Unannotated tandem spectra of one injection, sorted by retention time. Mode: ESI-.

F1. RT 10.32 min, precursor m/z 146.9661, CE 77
45.9936/3 61.9885/100 146.9664/1.

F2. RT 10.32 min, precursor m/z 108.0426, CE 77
77.0286/100 108.0426/42.

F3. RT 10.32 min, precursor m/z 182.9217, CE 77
83.0252/100 113.0509/8 114.9207/12 182.9212/24.

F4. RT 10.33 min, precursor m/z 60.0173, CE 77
60.0173/100.

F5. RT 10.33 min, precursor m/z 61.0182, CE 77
52.9065/1 61.0182/100.

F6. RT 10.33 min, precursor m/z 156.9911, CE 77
49.4505/5 53.5331/5 59.0139/100.

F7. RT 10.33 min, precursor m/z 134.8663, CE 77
65.0137/1 134.8656/100.

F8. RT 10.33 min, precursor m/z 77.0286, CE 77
60.3191/14 77.0286/100.

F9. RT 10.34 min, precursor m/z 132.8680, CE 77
132.8681/100.

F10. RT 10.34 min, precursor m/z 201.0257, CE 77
59.0139/100 76.2240/4 157.0355/7 162.2883/4 163.7300/4 165.2640/4.

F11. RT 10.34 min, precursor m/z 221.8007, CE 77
50.2995/3 66.6415/4 110.9110/4 123.9023/100 221.8006/9.

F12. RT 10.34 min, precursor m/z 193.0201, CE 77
61.9885/100 62.8872/5 66.9104/6 108.0429/14.

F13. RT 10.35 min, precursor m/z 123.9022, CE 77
64.5858/1 66.2586/2 92.8462/1 123.9023/100.

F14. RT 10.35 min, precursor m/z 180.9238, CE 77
41.0146/7 83.0253/100 95.9609/6 112.9229/12 180.9236/34.

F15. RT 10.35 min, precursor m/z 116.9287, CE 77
43.6503/6 45.1396/4 55.3803/6 56.8604/6 64.9121/5 68.7329/5 72.3978/6 88.1367/5 99.9260/36 116.9286/100.

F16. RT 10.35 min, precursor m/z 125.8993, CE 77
41.6970/2 44.0958/2 45.7600/2 54.4951/2 86.8399/2 98.7621/2 125.9000/100.

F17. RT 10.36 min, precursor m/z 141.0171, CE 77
59.0139/100.

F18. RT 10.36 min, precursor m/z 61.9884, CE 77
45.9935/8 61.9885/100.

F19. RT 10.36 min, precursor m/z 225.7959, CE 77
123.9022/30 125.9000/100 127.8979/31 225.7968/20.

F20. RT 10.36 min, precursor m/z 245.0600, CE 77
61.9885/39 98.0631/17 160.0824/100 226.9021/13 228.0957/14.

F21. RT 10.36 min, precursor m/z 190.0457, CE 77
74.8015/16 77.0285/28 108.0425/100.

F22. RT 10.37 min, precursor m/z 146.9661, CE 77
45.9936/4 61.9885/100 146.9661/2.

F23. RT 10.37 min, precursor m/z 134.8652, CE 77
134.8656/100 134.8927/5 134.9065/1 135.0450/1.

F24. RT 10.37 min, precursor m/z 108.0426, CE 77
46.9484/3 74.9889/3 77.0286/100 108.0426/48.

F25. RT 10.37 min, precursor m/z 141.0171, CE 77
59.0139/99 60.0173/100 78.9990/8 95.8700/7.

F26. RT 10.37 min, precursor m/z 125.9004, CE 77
61.6764/2 92.6768/2 107.2319/2 125.9001/100.

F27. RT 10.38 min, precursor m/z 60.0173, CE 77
60.0173/100.

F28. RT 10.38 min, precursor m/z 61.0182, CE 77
61.0182/100.

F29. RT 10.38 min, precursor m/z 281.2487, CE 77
222.7347/13 281.2489/100.

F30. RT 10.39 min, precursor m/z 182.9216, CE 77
62.9770/8 83.0252/100 114.9208/14 120.9616/8 179.9081/8 182.9223/16.

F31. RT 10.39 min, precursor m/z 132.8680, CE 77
112.8796/1 132.8681/100.

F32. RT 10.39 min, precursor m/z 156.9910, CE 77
59.0139/100 65.9185/4 107.9106/4 112.9223/6.

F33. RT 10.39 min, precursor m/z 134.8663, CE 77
84.8967/1 134.8656/100.

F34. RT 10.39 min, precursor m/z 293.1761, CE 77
220.1472/46 221.1546/100 236.1062/39 274.8833/14.

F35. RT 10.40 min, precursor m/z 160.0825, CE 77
61.9887/5 70.0404/5 74.0159/7 84.0520/8 85.0594/5 98.0628/42 113.0737/10 115.0894/14 143.0558/25 160.0826/100.

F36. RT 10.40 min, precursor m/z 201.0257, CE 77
59.0139/100 124.1581/3 157.0361/7 194.8076/3 201.0256/6.

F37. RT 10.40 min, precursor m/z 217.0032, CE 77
59.0139/100 116.9348/6 174.9929/32 217.0044/10.

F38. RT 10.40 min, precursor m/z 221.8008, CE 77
73.3147/4 123.9022/100 221.8006/15.

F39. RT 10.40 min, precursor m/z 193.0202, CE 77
48.6466/12 54.9803/14 61.9884/100 64.6914/13 140.7816/13 145.8013/13 185.6192/11.

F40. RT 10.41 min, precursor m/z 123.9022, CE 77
92.7583/1 97.6013/1 98.9235/1 123.9023/100.

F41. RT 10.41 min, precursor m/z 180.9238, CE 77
41.0147/6 83.0253/100 89.0888/6 112.9223/12 120.0157/5 180.9238/22.

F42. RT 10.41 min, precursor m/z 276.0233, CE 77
112.9561/27 114.0617/20 126.9351/21 168.9942/59 171.0086/100 181.8558/19 185.0244/27 196.9990/24 229.0155/34.

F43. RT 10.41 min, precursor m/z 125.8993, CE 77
41.3478/2 41.3850/2 42.5481/2 43.7527/2 53.7754/2 65.2600/2 68.8259/2 94.4438/2 119.0493/2 125.9000/100.

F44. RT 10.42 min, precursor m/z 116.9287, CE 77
86.0327/4 92.0510/5 99.9257/29 116.9287/100.

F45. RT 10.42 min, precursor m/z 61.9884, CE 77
45.9935/6 61.9885/100.

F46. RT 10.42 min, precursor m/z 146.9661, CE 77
45.9935/4 61.9885/100.

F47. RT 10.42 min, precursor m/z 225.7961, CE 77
123.9021/32 125.9000/100 127.8975/34 225.7961/15.

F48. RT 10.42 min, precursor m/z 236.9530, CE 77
59.0140/22 87.0089/13 99.9261/24 116.9288/100.

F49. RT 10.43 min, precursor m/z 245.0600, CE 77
61.9886/59 87.3090/15 94.1537/13 107.6274/15 143.0563/15 160.0823/100 210.5593/17.

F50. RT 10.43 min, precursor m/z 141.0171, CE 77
59.0140/100.

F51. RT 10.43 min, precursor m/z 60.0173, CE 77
60.0173/100.

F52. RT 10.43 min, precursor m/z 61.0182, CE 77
61.0182/100.

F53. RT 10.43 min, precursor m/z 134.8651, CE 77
42.9355/1 74.9711/1 103.9861/1 134.8656/100.

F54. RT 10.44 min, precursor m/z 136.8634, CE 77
70.9033/2 136.8631/100.

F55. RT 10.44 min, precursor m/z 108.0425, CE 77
45.5016/9 48.7617/6 53.6899/6 66.2985/8 70.3920/7 77.0286/100 81.0706/6 108.0425/56.

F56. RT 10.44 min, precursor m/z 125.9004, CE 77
78.3854/2 86.4527/2 125.9001/100.

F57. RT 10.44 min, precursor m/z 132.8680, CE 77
132.8681/100.

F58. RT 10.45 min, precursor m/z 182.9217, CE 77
42.9777/7 46.6144/8 65.8690/8 83.0252/100 105.6942/9 178.2636/9 182.9223/12.

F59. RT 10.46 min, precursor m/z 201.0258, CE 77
59.0139/100 67.8995/3 99.0498/4 157.0361/6 201.0256/7.

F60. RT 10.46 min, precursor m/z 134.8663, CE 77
58.8981/1 99.9264/1 122.9168/1 134.8656/100.

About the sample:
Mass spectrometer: Thermo Orbitrap Exploris 240
Preparation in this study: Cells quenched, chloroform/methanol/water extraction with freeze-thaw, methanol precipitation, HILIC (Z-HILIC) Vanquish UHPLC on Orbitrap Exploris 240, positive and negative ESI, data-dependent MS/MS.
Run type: pooled QC
Sample: material: Bacterial cells
Title: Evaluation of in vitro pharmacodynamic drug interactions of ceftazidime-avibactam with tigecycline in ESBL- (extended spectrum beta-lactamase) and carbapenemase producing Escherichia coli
